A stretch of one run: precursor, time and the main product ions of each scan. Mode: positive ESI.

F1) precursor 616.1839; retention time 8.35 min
ProductMz:
150.0612; 288.9312; 337.1021; 359.0014; 378.1804; 466.1951; 496.1654; 498.1475; 499.1527; 512.1651; 543.1442; 553.6310; 555.1664; 556.1674; 556.9747; 557.1627; 558.1641; 559.1698; 598.4990; 599.1613; 614.1786; 616.1762
Int.:
2; 2; 3; 2; 2; 2; 2; 8; 3; 2; 2; 2; 5; 2; 2; 47; 25; 4; 2; 2; 9; 100

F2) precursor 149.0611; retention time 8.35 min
ProductMz:
94.0646; 105.0352; 106.0033; 106.0341; 108.0784; 119.0794; 120.0806; 121.0311; 121.0837; 122.0183; 124.0130; 131.9995; 132.0773; 134.0960; 135.1033; 136.1067; 136.9590; 137.1516; 139.9659; 146.9786; 147.0847; 149.0581
Int.:
4; 17; 2; 2; 2; 2; 15; 2; 2; 2; 4; 3; 2; 42; 100; 10; 2; 2; 3; 2; 2; 29

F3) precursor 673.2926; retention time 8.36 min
ProductMz:
223.9193; 334.0905; 337.1032; 338.1079; 359.2162; 360.2229; 373.0121; 392.3326; 403.2315; 404.1978; 414.2032; 432.1860; 446.2001; 447.2079; 476.1393; 517.6526; 557.1525; 612.4406; 616.1759; 617.1771; 638.3492; 642.0554
Int.:
11; 12; 31; 13; 100; 17; 16; 12; 12; 16; 11; 17; 30; 23; 12; 11; 14; 12; 21; 17; 14; 13

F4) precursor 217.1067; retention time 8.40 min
ProductMz:
105.0335; 105.9398; 106.0335; 116.9972; 135.1013; 147.9819; 153.9897; 160.9905; 165.9913; 174.9883; 179.0008; 180.0020; 184.0051; 187.0466; 196.0501; 197.0111; 198.0137; 201.0021; 204.0553; 211.0220; 215.0239; 217.1031
Int.:
100; 9; 23; 10; 12; 11; 12; 35; 22; 10; 38; 11; 20; 14; 14; 49; 10; 13; 10; 12; 27; 54

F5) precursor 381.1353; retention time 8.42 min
ProductMz:
124.0027; 157.9741; 172.9539; 203.1409; 206.9969; 270.9525; 276.7355; 287.2153; 314.2032; 318.0743; 326.2076; 331.2158; 333.0656; 341.0158; 351.0258; 355.0081; 359.2403; 360.0090; 361.0595; 369.0255; 370.9471; 381.1312
Int.:
8; 10; 10; 10; 8; 9; 12; 8; 10; 8; 9; 11; 9; 11; 10; 9; 14; 9; 9; 9; 9; 100

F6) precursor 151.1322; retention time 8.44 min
ProductMz:
93.0684; 94.0675; 103.0531; 105.0323; 107.0490; 108.0789; 115.0529; 118.0678; 120.0797; 121.0859; 122.1005; 124.0160; 127.1114; 128.0172; 133.0925; 134.0961; 135.1043; 136.1070; 137.1059; 148.1106; 149.0629; 151.1299
Int.:
1; 2; 1; 1; 1; 1; 1; 2; 15; 2; 2; 1; 2; 1; 2; 22; 100; 9; 4; 1; 2; 14

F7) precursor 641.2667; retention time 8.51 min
ProductMz:
277.0966; 279.1120; 295.1093; 297.0952; 297.1177; 304.1229; 313.1211; 319.1186; 323.1004; 343.1207; 430.1766; 448.1888; 458.1776; 459.1590; 459.1915; 476.1781; 477.1828; 494.1859; 495.1860; 609.2225; 613.2780; 641.2601
Int.:
12; 12; 10; 12; 10; 11; 13; 10; 16; 11; 10; 9; 13; 9; 15; 70; 23; 23; 16; 13; 15; 100

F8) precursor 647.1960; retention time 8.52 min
ProductMz:
335.1644; 335.9591; 337.1059; 401.1694; 416.1996; 448.2180; 478.2189; 521.2087; 521.2403; 543.8176; 545.8941; 547.9513; 563.2306; 566.1426; 581.2313; 582.2490; 603.1624; 613.2695; 633.1605; 644.0088; 645.0083; 645.2862
Int.:
9; 9; 11; 10; 13; 14; 9; 14; 10; 10; 9; 9; 10; 9; 25; 13; 10; 16; 9; 100; 30; 9

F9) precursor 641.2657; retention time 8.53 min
ProductMz:
211.0856; 211.1550; 239.1095; 264.0940; 277.1064; 295.1092; 299.1448; 306.1209; 355.1468; 382.8117; 393.9778; 395.1558; 398.1466; 466.8012; 476.1792; 477.1808; 478.1917; 479.1851; 494.1947; 495.1879; 521.2075; 641.2589
Int.:
13; 14; 22; 13; 21; 16; 15; 20; 14; 15; 13; 17; 19; 15; 100; 29; 15; 15; 34; 17; 24; 89

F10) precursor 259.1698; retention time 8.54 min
ProductMz:
116.9800; 159.0866; 177.9971; 187.1664; 192.9222; 197.9779; 199.8948; 199.9933; 203.0303; 203.1040; 210.9526; 214.9663; 215.8835; 217.0840; 218.1586; 222.9555; 225.9580; 234.9334; 238.9772; 252.9530; 257.1193; 257.2431
Int.:
72; 85; 43; 61; 70; 60; 57; 67; 54; 66; 71; 82; 62; 52; 71; 100; 82; 53; 56; 46; 66; 73

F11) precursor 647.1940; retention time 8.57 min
ProductMz:
174.0917; 326.1819; 329.2231; 461.2110; 503.8106; 528.1573; 534.8653; 549.5085; 552.8445; 567.8868; 581.2455; 582.2450; 584.2438; 603.1693; 613.1599; 613.2659; 614.2606; 627.9434; 631.1763; 633.1606; 644.0099; 645.0204
Int.:
7; 7; 8; 10; 9; 7; 8; 7; 8; 8; 8; 11; 8; 13; 7; 17; 7; 8; 8; 7; 100; 24

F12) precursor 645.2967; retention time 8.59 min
ProductMz:
135.0014; 165.0837; 241.0058; 298.1199; 383.1466; 387.1852; 449.2382; 454.8434; 507.1888; 521.2167; 535.2422; 564.2319; 581.2363; 582.2411; 583.2429; 595.2422; 603.1697; 604.1514; 610.2508; 613.2618; 614.2702; 615.2719
Int.:
17; 15; 21; 15; 15; 15; 15; 16; 17; 24; 24; 16; 100; 29; 16; 17; 16; 20; 15; 53; 28; 36

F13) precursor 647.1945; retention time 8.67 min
ProductMz:
277.2126; 330.2169; 331.2086; 347.1810; 353.1956; 370.1542; 403.1994; 413.1591; 419.1963; 452.3556; 454.9371; 468.3937; 483.1263; 552.8354; 555.8296; 558.1169; 581.2308; 596.2568; 604.0576; 631.1606; 644.0094; 645.0110
Int.:
8; 9; 9; 9; 9; 8; 8; 8; 8; 12; 8; 8; 8; 9; 8; 8; 8; 8; 8; 13; 100; 33

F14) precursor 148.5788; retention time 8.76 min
ProductMz:
92.9762; 106.0049; 106.0649; 107.0736; 108.0789; 118.0717; 120.0810; 122.0206; 124.0143; 124.0493; 126.9364; 128.9692; 130.0064; 131.0592; 132.0008; 134.0966; 134.1224; 135.1032; 135.8318; 136.0824; 136.1028; 147.0365
Int.:
2; 5; 3; 6; 2; 2; 12; 1; 6; 1; 2; 2; 1; 2; 5; 29; 1; 100; 1; 3; 5; 2

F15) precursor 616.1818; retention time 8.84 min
ProductMz:
227.1143; 241.1312; 283.1390; 286.1248; 320.9702; 358.1461; 450.1911; 460.8609; 461.1899; 484.1417; 499.1565; 505.0311; 555.1657; 556.1387; 557.1593; 557.8444; 558.1548; 559.1675; 586.2014; 613.2606; 614.1757; 614.2590
Int.:
13; 17; 18; 11; 12; 11; 11; 11; 14; 11; 13; 11; 17; 12; 100; 11; 26; 12; 12; 20; 46; 19

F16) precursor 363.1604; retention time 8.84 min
ProductMz:
107.9672; 229.0740; 229.1192; 241.0462; 252.9686; 256.9024; 265.9831; 270.8904; 279.0779; 287.1985; 299.0899; 316.9078; 317.1062; 318.1028; 320.9131; 321.1806; 338.8987; 346.7732; 347.1140; 349.0078; 361.2308; 363.1571
Int.:
11; 12; 11; 10; 15; 11; 11; 13; 11; 10; 14; 14; 14; 13; 15; 11; 10; 10; 15; 13; 19; 100

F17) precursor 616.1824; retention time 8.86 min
ProductMz:
135.0027; 265.1269; 287.1378; 301.1535; 318.3798; 345.1852; 364.1596; 371.3614; 378.9124; 448.1370; 498.1504; 529.1414; 555.1551; 557.1620; 557.2710; 558.0135; 558.1651; 559.1499; 613.2667; 614.1818; 614.2667; 616.1748
Int.:
6; 6; 7; 7; 6; 8; 7; 7; 7; 7; 8; 6; 14; 69; 6; 6; 32; 13; 9; 13; 11; 100

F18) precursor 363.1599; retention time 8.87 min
ProductMz:
97.9932; 158.8935; 207.1344; 209.9769; 247.1466; 267.0065; 276.9178; 294.8133; 299.1897; 300.9859; 315.0011; 318.0851; 319.0051; 320.9666; 321.0130; 322.8949; 324.2875; 325.2144; 328.9416; 338.9053; 361.2365; 363.1588
Int.:
11; 12; 12; 12; 10; 10; 14; 13; 8; 9; 9; 14; 10; 9; 11; 14; 10; 9; 8; 12; 19; 100

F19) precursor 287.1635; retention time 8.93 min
ProductMz:
100.9907; 105.0691; 114.9207; 119.0882; 170.0715; 173.0614; 198.9619; 206.9341; 219.1741; 226.2036; 231.1814; 241.0555; 244.9147; 249.0903; 249.1248; 265.2534; 267.0098; 269.1768; 269.2258; 282.8744; 285.1786; 287.1606
Int.:
9; 7; 12; 8; 7; 8; 7; 7; 7; 9; 8; 7; 8; 8; 10; 9; 8; 7; 7; 8; 8; 100

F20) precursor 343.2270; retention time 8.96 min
ProductMz:
95.0837; 103.0613; 105.0365; 163.0777; 165.0226; 175.9244; 178.9545; 185.9299; 189.1595; 201.9289; 202.8661; 204.9293; 240.2221; 249.9297; 258.0906; 265.0850; 271.2051; 285.9758; 320.6639; 341.2002; 341.3213; 343.2234
Int.:
5; 5; 5; 3; 4; 4; 3; 3; 4; 4; 4; 3; 3; 3; 4; 4; 4; 4; 4; 10; 4; 100

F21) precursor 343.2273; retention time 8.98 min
ProductMz:
106.0354; 131.0001; 146.9981; 162.1336; 163.0738; 176.8548; 226.1438; 239.1683; 240.0956; 255.1321; 259.9355; 262.9862; 266.9156; 271.2084; 277.1929; 299.1486; 301.1830; 305.1506; 321.3913; 331.2198; 341.2119; 343.2239
Int.:
6; 5; 7; 5; 7; 6; 6; 5; 7; 4; 6; 6; 4; 4; 8; 6; 5; 6; 5; 5; 21; 100

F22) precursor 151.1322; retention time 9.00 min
ProductMz:
92.0518; 104.0476; 105.0569; 106.0015; 106.0687; 107.0747; 112.9536; 118.0681; 119.0709; 120.0803; 121.0865; 122.0967; 132.0036; 132.0294; 132.0775; 134.0955; 135.1039; 136.1090; 136.9266; 148.1174; 149.1171; 151.1313
Int.:
1; 1; 1; 1; 1; 2; 1; 1; 1; 10; 1; 2; 3; 1; 1; 26; 100; 10; 1; 1; 2; 20

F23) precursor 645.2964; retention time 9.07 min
ProductMz:
298.0892; 298.2473; 302.1575; 384.1683; 412.1602; 415.1864; 430.2083; 431.2188; 431.2492; 432.2054; 433.2021; 444.1909; 446.1944; 447.2249; 462.2101; 463.2052; 502.3513; 578.2062; 580.2322; 595.2500; 613.2679; 614.2712
Int.:
23; 21; 21; 21; 28; 27; 75; 42; 22; 47; 36; 68; 32; 21; 26; 28; 25; 21; 24; 100; 72; 29

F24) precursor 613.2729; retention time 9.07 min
ProductMz:
158.9688; 269.0266; 302.1684; 327.1862; 347.9231; 369.2092; 386.1837; 389.4562; 394.1638; 463.4194; 498.1401; 506.1992; 527.1017; 541.8892; 557.1650; 558.1590; 559.1708; 567.1239; 570.1660; 589.7968; 597.8840; 611.2941
Int.:
11; 14; 11; 16; 12; 15; 13; 14; 14; 14; 13; 11; 11; 11; 100; 35; 17; 11; 11; 13; 15; 12

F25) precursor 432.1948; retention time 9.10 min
ProductMz:
251.1165; 312.1220; 326.1378; 327.1497; 341.1639; 342.9630; 343.1473; 344.1295; 344.1707; 356.1324; 357.1405; 369.0067; 370.1414; 372.1664; 372.2173; 374.1546; 386.1839; 389.1685; 404.2028; 414.1797; 417.1535; 432.1905
Int.:
13; 14; 12; 30; 13; 13; 21; 15; 18; 16; 26; 13; 14; 18; 13; 15; 14; 22; 14; 24; 12; 100

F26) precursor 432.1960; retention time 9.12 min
ProductMz:
235.0923; 236.0881; 287.1920; 315.1651; 327.1457; 329.1506; 330.1514; 344.1721; 357.1189; 357.1432; 369.1418; 372.1709; 374.1511; 387.1665; 388.1615; 389.1738; 404.1948; 405.1603; 413.3131; 414.1821; 415.1754; 432.1899
Int.:
12; 11; 10; 15; 15; 11; 10; 17; 20; 11; 21; 10; 12; 14; 10; 12; 33; 18; 10; 22; 16; 100

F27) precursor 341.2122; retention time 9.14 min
ProductMz:
144.9302; 159.0742; 163.0750; 177.9441; 184.9406; 212.2411; 218.8619; 223.0835; 234.9397; 268.9418; 291.1413; 301.1759; 307.2574; 316.3094; 325.2133; 331.9698; 332.1766; 335.0810; 339.1590; 339.1877; 339.2496; 341.2088
Int.:
8; 7; 8; 11; 12; 8; 8; 10; 9; 9; 7; 8; 7; 9; 9; 10; 10; 9; 9; 9; 7; 100

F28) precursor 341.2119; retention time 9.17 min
ProductMz:
166.9584; 174.1339; 195.1346; 196.0977; 204.9320; 209.1674; 217.9384; 224.9541; 225.8685; 229.1103; 252.9149; 265.1724; 271.1755; 275.8988; 299.2041; 301.2070; 306.9993; 320.1045; 331.2016; 339.2873; 339.3642; 341.2068
Int.:
10; 17; 8; 12; 12; 13; 12; 12; 13; 9; 11; 10; 11; 9; 12; 25; 12; 12; 11; 12; 13; 100

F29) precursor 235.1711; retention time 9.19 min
ProductMz:
97.9913; 100.9927; 123.0429; 126.0456; 173.9554; 174.0079; 174.9727; 177.9149; 179.1051; 181.1040; 185.9217; 191.9810; 194.9762; 203.9333; 206.9398; 207.0515; 208.8739; 209.9078; 210.9529; 212.9550; 219.1417; 235.1707
Int.:
8; 7; 10; 14; 10; 7; 6; 9; 21; 23; 10; 6; 11; 8; 11; 7; 10; 11; 8; 10; 12; 100

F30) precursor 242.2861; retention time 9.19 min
ProductMz:
101.9519; 131.0821; 139.0023; 142.9746; 167.1024; 168.0840; 174.9990; 179.9702; 195.0346; 197.1107; 198.1095; 203.1367; 207.0372; 220.9070; 225.0616; 231.8961; 240.1911
Int.:
47; 37; 40; 46; 38; 22; 38; 46; 40; 57; 36; 100; 47; 36; 34; 29; 35

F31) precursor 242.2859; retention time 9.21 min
ProductMz:
112.9980; 114.9570; 117.9573; 131.1072; 132.9618; 152.0623; 153.0554; 153.9653; 161.0963; 181.1630; 182.1581; 189.1322; 200.0442; 200.9262; 201.1125; 201.9714; 203.1412; 222.1957; 229.9788; 235.1656; 240.2005; 242.2845
Int.:
8; 7; 6; 11; 7; 8; 7; 5; 4; 7; 6; 8; 8; 5; 8; 8; 7; 6; 10; 6; 5; 100

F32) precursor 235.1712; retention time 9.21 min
ProductMz:
123.0451; 124.0827; 134.0933; 135.0815; 163.0243; 176.9765; 177.1275; 179.1030; 212.9579; 213.9232; 219.8878; 223.1252; 224.9095; 230.9524; 233.1921; 235.1708
Int.:
12; 10; 7; 12; 8; 8; 8; 30; 10; 8; 9; 12; 10; 10; 9; 100

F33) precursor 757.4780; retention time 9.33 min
ProductMz:
127.0396; 201.1660; 251.1234; 316.1395; 331.0639; 355.1283; 392.8767; 420.8973; 498.8958; 520.8606; 532.8608; 558.9825; 611.7074; 644.0016; 674.0894; 674.8544; 695.3675; 704.3494; 718.2236; 735.9106; 750.9959; 757.4692
Int.:
6; 5; 5; 5; 6; 5; 6; 5; 7; 6; 5; 6; 7; 8; 5; 6; 7; 5; 7; 5; 5; 100

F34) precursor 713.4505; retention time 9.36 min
ProductMz:
226.1167; 238.0860; 253.0921; 271.1919; 285.1248; 289.1750; 300.8686; 336.9634; 349.9976; 355.1358; 359.2129; 423.1664; 434.7818; 446.1550; 586.3364; 607.1972; 636.4450; 642.4644; 667.4764; 709.2701; 709.8585; 713.4446
Int.:
5; 4; 5; 4; 5; 4; 4; 4; 4; 4; 4; 5; 4; 5; 4; 4; 4; 4; 4; 4; 4; 100

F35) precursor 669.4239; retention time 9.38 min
ProductMz:
151.1262; 178.0928; 232.1022; 303.1409; 327.1862; 331.1472; 348.2314; 374.1433; 424.8958; 465.1895; 472.1875; 475.0461; 480.2081; 515.1715; 518.7825; 551.8301; 622.2368; 630.2250; 632.2001; 644.5546; 653.2793; 669.4160
Int.:
3; 3; 3; 5; 3; 4; 4; 3; 4; 3; 4; 4; 6; 5; 4; 3; 4; 4; 4; 3; 6; 100

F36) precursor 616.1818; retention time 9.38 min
ProductMz:
231.8749; 238.0308; 270.9822; 301.0861; 444.7563; 457.9518; 466.0494; 468.7687; 496.1792; 498.1452; 509.5451; 541.4076; 541.5002; 555.1656; 557.1628; 558.1696; 559.1650; 559.2321; 563.2773; 569.0403; 598.0906; 614.1893
Int.:
11; 11; 14; 11; 17; 13; 11; 11; 14; 17; 13; 13; 12; 11; 100; 16; 12; 11; 13; 13; 14; 22

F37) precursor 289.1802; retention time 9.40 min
ProductMz:
101.9530; 123.1157; 157.1023; 184.8837; 185.0894; 189.1594; 200.8866; 204.9918; 216.1147; 230.9544; 241.0369; 241.9647; 243.2201; 247.8886; 249.1875; 250.1309; 251.1454; 261.9285; 264.9552; 268.1556; 271.2147; 289.1774
Int.:
11; 6; 7; 7; 9; 9; 7; 8; 9; 7; 10; 7; 16; 16; 7; 10; 8; 7; 7; 8; 11; 100

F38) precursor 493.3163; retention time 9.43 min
ProductMz:
155.0734; 156.9527; 171.0642; 232.0869; 242.9160; 279.8764; 282.9043; 297.1576; 337.9613; 346.9696; 381.1945; 389.1105; 401.1642; 402.1534; 411.0179; 441.5302; 443.1793; 443.5104; 467.5283; 473.1262; 491.3409; 493.3127
Int.:
8; 7; 7; 7; 8; 7; 8; 8; 8; 11; 10; 10; 7; 7; 7; 8; 7; 8; 9; 8; 7; 100

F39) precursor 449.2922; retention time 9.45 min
ProductMz:
189.0663; 199.0291; 199.0853; 224.9152; 266.9088; 298.1647; 326.1286; 332.2162; 339.2027; 345.9768; 359.2354; 372.1786; 383.8522; 393.8159; 402.1614; 406.1703; 407.9853; 426.8247; 429.2758; 436.3308; 443.1961; 447.2863
Int.:
63; 64; 65; 51; 66; 63; 56; 55; 52; 64; 54; 62; 82; 72; 60; 76; 57; 70; 63; 66; 100; 67

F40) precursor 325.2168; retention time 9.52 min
ProductMz:
107.0840; 137.1292; 157.0974; 186.9379; 217.1165; 218.9090; 218.9355; 231.9052; 240.0832; 256.1057; 256.8994; 262.9377; 265.2538; 281.9179; 285.1820; 285.2815; 290.9274; 302.9053; 312.2134; 322.9272; 323.1915; 323.2420
Int.:
42; 44; 61; 59; 53; 46; 51; 68; 69; 55; 51; 59; 61; 54; 46; 87; 57; 48; 84; 73; 100; 43

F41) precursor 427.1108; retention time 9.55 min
ProductMz:
104.1064; 105.0309; 106.0342; 124.0892; 149.1315; 160.9872; 161.9967; 164.0881; 184.9433; 215.0219; 249.9107; 254.9158; 316.0970; 365.1388; 367.1852; 368.0590; 368.1468; 381.1045; 382.0024; 399.1102; 400.1167; 405.1884
Int.:
62; 70; 35; 41; 40; 100; 41; 53; 48; 41; 62; 37; 39; 70; 38; 52; 42; 49; 43; 55; 64; 38

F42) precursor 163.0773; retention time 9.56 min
ProductMz:
105.0332; 106.0358; 115.0529; 120.0741; 121.0618; 125.9808; 131.0495; 132.0980; 133.0994; 134.0936; 135.1039; 142.0195; 142.9651; 143.9983; 145.0788; 146.0847; 146.9642; 147.0873; 148.1124; 149.1181; 161.0972; 163.0745
Int.:
100; 18; 8; 5; 9; 8; 9; 7; 7; 9; 33; 6; 9; 11; 8; 10; 4; 6; 8; 22; 10; 69

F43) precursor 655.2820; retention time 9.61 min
ProductMz:
135.0005; 163.0861; 233.1768; 311.2016; 313.2115; 355.1284; 363.2379; 365.1339; 366.1360; 395.9756; 411.8700; 444.0885; 444.1900; 448.9550; 462.1908; 535.2413; 585.9030; 589.0819; 616.1810; 617.1659; 618.0738; 655.2726
Int.:
17; 16; 15; 14; 15; 23; 14; 100; 24; 19; 16; 19; 22; 15; 14; 21; 13; 14; 37; 19; 19; 21

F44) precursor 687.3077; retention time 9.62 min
ProductMz:
220.0681; 237.0953; 251.1267; 267.1237; 294.9160; 343.0110; 344.2312; 358.1539; 365.1327; 366.1458; 370.1560; 383.1276; 385.1795; 386.1751; 401.2050; 402.1820; 418.2106; 445.1913; 511.8615; 623.2453; 655.2751; 656.2755
Int.:
7; 7; 7; 8; 7; 10; 12; 7; 47; 26; 7; 10; 8; 25; 9; 9; 10; 8; 8; 19; 100; 26

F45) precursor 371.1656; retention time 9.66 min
ProductMz:
105.0355; 109.0973; 132.9893; 137.0943; 137.1339; 193.1586; 247.9295; 254.2460; 319.2947; 328.9996; 335.2993; 337.3089; 349.0118; 351.1678; 352.3251; 354.3330; 355.3229; 357.9731; 360.0169; 369.1413; 369.2361; 371.1659
Int.:
19; 16; 17; 16; 16; 18; 26; 16; 27; 19; 18; 20; 19; 19; 23; 57; 25; 18; 16; 17; 17; 100

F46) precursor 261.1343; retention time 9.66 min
ProductMz:
134.9149; 145.1004; 152.9569; 176.9447; 193.9965; 196.0950; 200.9318; 203.1383; 207.0629; 208.0263; 215.0103; 222.1867; 232.0477; 235.9291; 237.9049; 243.2047; 250.9942; 259.1692; 259.2793
Int.:
57; 61; 62; 52; 62; 67; 58; 100; 52; 48; 62; 70; 36; 60; 40; 57; 56; 60; 99

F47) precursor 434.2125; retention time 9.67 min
ProductMz:
154.9397; 164.0779; 211.0338; 244.8929; 322.1945; 335.0519; 342.1600; 344.2727; 346.8883; 350.2733; 357.2280; 359.1414; 360.1717; 365.1342; 365.8594; 366.1419; 404.1581; 405.1646; 408.1947; 422.4627; 426.0823; 432.2046
Int.:
15; 9; 11; 10; 12; 12; 9; 11; 10; 10; 11; 9; 13; 100; 8; 16; 13; 9; 10; 10; 13; 12

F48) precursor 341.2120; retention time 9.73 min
ProductMz:
101.9510; 105.0331; 106.0342; 163.0763; 164.0814; 165.0225; 167.9654; 192.0831; 203.1440; 215.0016; 240.9165; 243.9253; 275.0764; 278.0418; 290.9682; 294.8203; 294.9742; 298.2234; 318.8667; 324.2053; 339.1847; 341.2079
Int.:
3; 25; 3; 35; 6; 3; 3; 2; 3; 3; 3; 3; 2; 3; 2; 3; 3; 2; 3; 3; 3; 100

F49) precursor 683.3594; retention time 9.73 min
ProductMz:
163.0776; 243.1023; 258.0203; 285.1249; 291.0497; 340.1714; 341.2070; 342.2125; 343.2124; 365.1334; 366.1347; 367.1476; 461.1389; 521.1379; 549.1267; 604.0679; 635.7832; 636.8625; 643.7315; 644.0294; 645.3281; 681.1561
Int.:
4; 4; 4; 4; 6; 4; 100; 13; 9; 56; 27; 8; 4; 4; 4; 5; 4; 4; 4; 4; 5; 4

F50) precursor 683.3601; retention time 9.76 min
ProductMz:
227.1984; 262.0738; 301.1552; 340.0135; 341.2090; 341.3836; 342.2024; 365.1343; 366.1400; 408.8663; 441.8567; 466.8274; 490.2214; 502.9180; 522.9156; 541.9866; 575.0760; 603.0995; 623.0363; 641.1083; 644.0191; 660.1544
Int.:
9; 10; 10; 9; 100; 9; 11; 41; 11; 10; 9; 11; 10; 9; 9; 9; 9; 11; 10; 12; 9; 10

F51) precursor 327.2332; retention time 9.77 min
ProductMz:
108.0893; 117.0942; 132.9274; 140.9118; 150.0541; 177.0400; 180.9808; 188.9187; 211.0396; 243.8974; 265.8826; 273.1060; 274.0771; 285.1551; 285.2763; 285.9185; 286.3191; 291.0904; 307.1528; 309.8584; 310.3069; 325.2139
Int.:
44; 39; 45; 43; 54; 45; 45; 49; 51; 40; 35; 43; 63; 38; 49; 61; 34; 41; 36; 60; 83; 100

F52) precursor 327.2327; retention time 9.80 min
ProductMz:
60.9082; 93.0665; 119.9630; 144.0929; 158.9413; 178.9758; 219.1712; 220.8716; 226.9080; 233.8886; 234.9368; 235.0466; 236.9053; 243.8694; 261.1360; 285.2743; 287.0538; 288.1439; 304.9455; 309.2107; 325.2131; 327.2297
Int.:
7; 7; 6; 8; 8; 7; 7; 5; 5; 7; 5; 5; 6; 6; 5; 7; 5; 5; 5; 5; 12; 100

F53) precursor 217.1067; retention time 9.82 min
ProductMz:
119.0839; 130.0678; 132.9274; 133.9320; 134.0656; 136.9335; 151.0528; 159.0542; 173.1033; 174.9121; 181.9943; 186.9189; 195.0290; 199.1051; 215.0132; 215.1183; 217.1037
Int.:
7; 5; 8; 9; 5; 8; 10; 10; 8; 7; 8; 8; 10; 9; 10; 6; 100

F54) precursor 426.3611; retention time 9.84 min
ProductMz:
129.0756; 139.1056; 165.1632; 181.1576; 198.8721; 210.9991; 212.1687; 216.9905; 265.2502; 288.1675; 288.9552; 305.8601; 323.8399; 343.2616; 355.2200; 361.8961; 371.1813; 390.3091; 403.2360; 404.9363; 424.7688; 426.3563
Int.:
10; 11; 10; 14; 15; 17; 12; 12; 13; 13; 11; 12; 11; 14; 16; 21; 12; 11; 11; 10; 13; 100

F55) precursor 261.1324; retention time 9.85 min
ProductMz:
107.9942; 133.0444; 136.9312; 143.0079; 147.1139; 167.0510; 196.8481; 202.9370; 203.0787; 203.1411; 206.9398; 221.1467; 222.1778; 240.0524; 240.2775; 241.1297; 245.1889; 258.9738; 259.1660; 259.2173; 259.2789; 261.1296
Int.:
10; 8; 10; 8; 9; 8; 9; 8; 12; 10; 8; 9; 9; 12; 11; 6; 8; 8; 9; 10; 9; 100

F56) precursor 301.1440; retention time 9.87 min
ProductMz:
96.0877; 134.1025; 137.1339; 139.0798; 145.0669; 167.1076; 195.0705; 196.0978; 211.9600; 218.0737; 223.1282; 224.0954; 238.1107; 238.7530; 258.2505; 260.1249; 282.1820; 283.0352; 285.2224; 299.1968; 299.3036; 301.1422
Int.:
7; 8; 7; 7; 6; 6; 7; 6; 9; 7; 7; 8; 6; 7; 6; 8; 6; 7; 6; 9; 6; 100

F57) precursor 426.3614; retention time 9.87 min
ProductMz:
113.9754; 154.9249; 160.9548; 178.8906; 181.1576; 220.9219; 222.0207; 247.8572; 249.9612; 260.8412; 277.3056; 301.1415; 310.0511; 322.9488; 327.1756; 330.1450; 339.2251; 344.9304; 347.3037; 365.1328; 385.1834; 401.1687
Int.:
64; 62; 68; 78; 77; 78; 78; 60; 60; 73; 64; 71; 74; 83; 71; 65; 73; 62; 77; 81; 83; 100

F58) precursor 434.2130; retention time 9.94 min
ProductMz:
171.1165; 229.1315; 238.1077; 239.1314; 240.1142; 301.1277; 329.1441; 330.1320; 331.1329; 343.1301; 344.1420; 346.1520; 353.1664; 359.1725; 381.0504; 386.1520; 386.9118; 404.1603; 405.1683; 418.1746; 419.1791; 434.2065
Int.:
14; 13; 12; 17; 12; 13; 12; 25; 14; 20; 39; 14; 12; 16; 12; 27; 19; 86; 25; 20; 14; 100

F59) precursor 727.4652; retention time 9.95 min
ProductMz:
97.1029; 262.9282; 347.1628; 385.2963; 388.2870; 410.3247; 417.1822; 435.9282; 463.8740; 509.1412; 511.9022; 538.8548; 555.0938; 607.0261; 623.2603; 643.9842; 650.4903; 658.5042; 659.9810; 673.3771; 702.8666; 727.4609
Int.:
12; 13; 8; 8; 9; 10; 8; 9; 16; 9; 10; 8; 10; 12; 10; 13; 13; 11; 8; 14; 8; 100

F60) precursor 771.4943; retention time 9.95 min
ProductMz:
111.9217; 135.0052; 222.0563; 379.1492; 433.2232; 451.1971; 479.0585; 483.3981; 556.6469; 569.1357; 573.3834; 606.1144; 615.0497; 622.0584; 632.2355; 672.2518; 704.9734; 707.3532; 712.0347; 727.8084; 733.9851; 771.4871
Int.:
5; 7; 6; 7; 7; 7; 5; 8; 5; 6; 5; 6; 7; 6; 6; 7; 5; 7; 7; 5; 5; 100

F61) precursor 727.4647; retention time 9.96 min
ProductMz:
195.0235; 216.9231; 226.9526; 290.1338; 324.2914; 445.7602; 463.1327; 464.9934; 487.8495; 560.5085; 577.1973; 590.6046; 594.7762; 602.0251; 623.2403; 644.0043; 649.4191; 680.7460; 682.0916; 682.4658; 724.4995; 727.4570
Int.:
9; 7; 7; 7; 7; 9; 9; 7; 8; 8; 6; 11; 8; 9; 7; 10; 8; 9; 6; 7; 11; 100

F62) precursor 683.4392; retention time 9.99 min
ProductMz:
199.0912; 259.1212; 261.1113; 347.8158; 372.2021; 372.7091; 377.2411; 378.3320; 400.1688; 409.8652; 420.9507; 442.8783; 477.8657; 479.2458; 535.1699; 535.8837; 560.2777; 576.9057; 599.2256; 609.4851; 625.9312; 683.4332
Int.:
8; 13; 9; 9; 10; 10; 8; 9; 8; 8; 9; 10; 8; 10; 9; 9; 9; 12; 10; 9; 10; 100

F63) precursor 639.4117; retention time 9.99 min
ProductMz:
155.0686; 186.0900; 230.1086; 285.8816; 287.1415; 298.8837; 303.1376; 323.2136; 328.2277; 337.0952; 339.1115; 341.2093; 349.8974; 423.8507; 424.3138; 514.9551; 555.7974; 567.2618; 602.0008; 607.5999; 615.2422; 639.4067
Int.:
9; 9; 7; 10; 8; 7; 7; 8; 9; 10; 7; 13; 9; 8; 8; 8; 7; 8; 7; 7; 7; 100

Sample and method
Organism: Actinomyces naeslundii
Acquired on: maXis
Preparation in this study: Biofilm cultures extracted with ethyl acetate, then acetonitrile/methanol; UHPLC Kinetex C18 column, Bruker maXis qTOF, ESI positive mode, m/z 100-2000, data-dependent MS/MS.
Material: bacterial culture extract
Medium: SHI medium
Time: 5 h
Dataset: Actinomyces naeslundi oral isolate
